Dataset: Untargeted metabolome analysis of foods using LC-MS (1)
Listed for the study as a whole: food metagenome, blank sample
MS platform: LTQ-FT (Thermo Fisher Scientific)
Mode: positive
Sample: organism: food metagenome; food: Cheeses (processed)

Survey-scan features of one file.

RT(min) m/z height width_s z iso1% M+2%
46.32 1078.165 4.2e5 9 - - -
46.32 925.890 3.8e5 16 - - -
46.32 698.881 3.6e5 10 2 70 -
46.32 739.111 2.7e5 12 - - -
46.35 448.767 1.3e6 17 2 58 -
46.35 1229.166 1.1e6 12 - - -
46.35 820.636 5.8e5 12 - - -
46.35 819.633 4.8e5 10 - - -
46.35 1229.791 3.5e5 10 - - -
46.35 1093.175 3.1e5 9 - - -
46.35 1366.767 2.8e5 9 - - -
46.38 820.300 1.4e6 10 - - -
46.38 819.800 1.1e6 12 3 174 -
46.38 941.540 8.3e5 5 - - -
46.38 1078.019 3.6e5 19 - - -
46.38 983.303 3.0e5 12 2 68 -
46.38 1016.171 2.4e5 10 - - -
46.41 1006.978 9.0e5 12 - - -
46.41 552.434 4.2e5 19 - - -
46.41 1078.305 4.1e5 26 - - -
46.41 1261.674 3.9e5 16 - - -
46.41 1056.593 3.2e5 9 - - -
46.41 703.115 2.9e5 12 - - -
46.41 998.524 2.7e5 8 - - -
46.41 539.598 2.2e5 22 - - -
46.44 940.693 4.5e5 14 - - -
46.44 552.421 4.4e5 31 - - -
46.44 940.492 4.1e5 19 - - -
46.44 424.943 3.8e5 46 - - -
46.44 946.524 3.0e5 16 - - -
46.44 822.971 2.5e5 10 - - -
46.44 502.203 2.5e5 28 - - -
46.46 783.950 1.2e6 12 3 96 -
46.46 1081.595 1.2e6 14 - - -
46.46 1006.176 1.1e6 14 1 44 -
46.46 1261.527 8.1e5 8 - - -
46.46 923.737 7.8e5 12 - - -
46.46 1082.026 7.2e5 14 - - -
46.46 1081.311 6.9e5 12 1 50 -
46.46 690.521 6.3e5 29 - - -
46.46 613.799 6.3e5 31 - - -
46.46 1257.722 5.8e5 9 - - -
46.46 784.786 4.9e5 19 - - -
46.46 1276.034 4.9e5 14 2 86 -
46.46 838.981 4.8e5 12 - - -
46.46 789.163 4.8e5 33 - - -
46.46 783.784 4.7e5 10 - - -
46.46 1262.199 4.2e5 16 - - -
46.46 1258.222 3.7e5 12 - - -
46.46 1257.470 3.6e5 10 2 126 -
46.46 1094.605 3.5e5 9 - - -
46.46 1081.167 3.3e5 19 - - -
46.46 1227.702 3.1e5 7 - - -
46.46 855.991 3.0e5 12 - - -
46.46 1275.869 2.9e5 12 3 154 -
46.46 957.528 2.8e5 14 - - -
46.46 769.445 2.7e5 7 2 102 -
46.46 1056.792 2.5e5 9 - - -
46.46 359.733 2.2e5 23 - - -
46.49 1006.577 1.4e6 12 - - -
46.49 923.335 1.2e6 15 1 16 -
46.49 1006.778 1.2e6 14 - - -
46.49 1081.740 1.1e6 14 - - -
46.49 1081.883 1.1e6 16 - - -
46.49 784.451 1.0e6 16 - - -
46.49 1023.682 9.8e5 15 - - -
46.49 923.535 9.0e5 10 - - -
46.49 1023.883 9.0e5 15 - - -
46.49 1081.453 7.8e5 17 - - -
46.49 1261.864 7.2e5 12 - - -
46.49 940.893 5.2e5 12 - - -
46.49 1227.953 4.6e5 12 - - -
46.49 1082.167 4.4e5 17 - - -
46.49 1153.915 4.2e5 14 2 79 -
46.49 941.094 3.8e5 10 - - -
46.49 1005.975 3.1e5 14 - - -
46.49 957.652 3.0e5 14 - - -
46.49 1104.814 2.7e5 29 - - -
46.49 1153.667 2.6e5 14 2 152 -
46.52 1093.886 1.2e6 9 - - -
46.52 852.985 1.1e6 14 - - -
46.52 1094.316 1.1e6 14 - - -
46.52 1094.030 1.0e6 14 - - -
46.52 1175.174 8.3e5 12 - - -
46.52 856.157 6.3e5 10 - - -
46.52 1094.460 5.5e5 17 - - -
46.52 1276.365 5.0e5 15 - - -
46.52 1276.698 4.5e5 16 - - -
46.52 1023.321 4.5e5 17 2 87 -
46.52 1261.362 3.8e5 16 3 166 -
46.52 1381.000 3.6e5 41 - - -
46.52 1056.386 3.6e5 12 - - -
46.52 424.937 3.6e5 19 - - -
46.52 957.276 3.4e5 7 - - -
46.52 731.846 3.4e5 9 - - -
46.52 1279.555 3.2e5 9 3 155 -
46.52 922.933 3.2e5 14 - - -
46.52 841.354 3.1e5 16 - - -
46.52 1023.274 3.0e5 7 - - -
46.52 1438.814 2.6e5 9 - - -
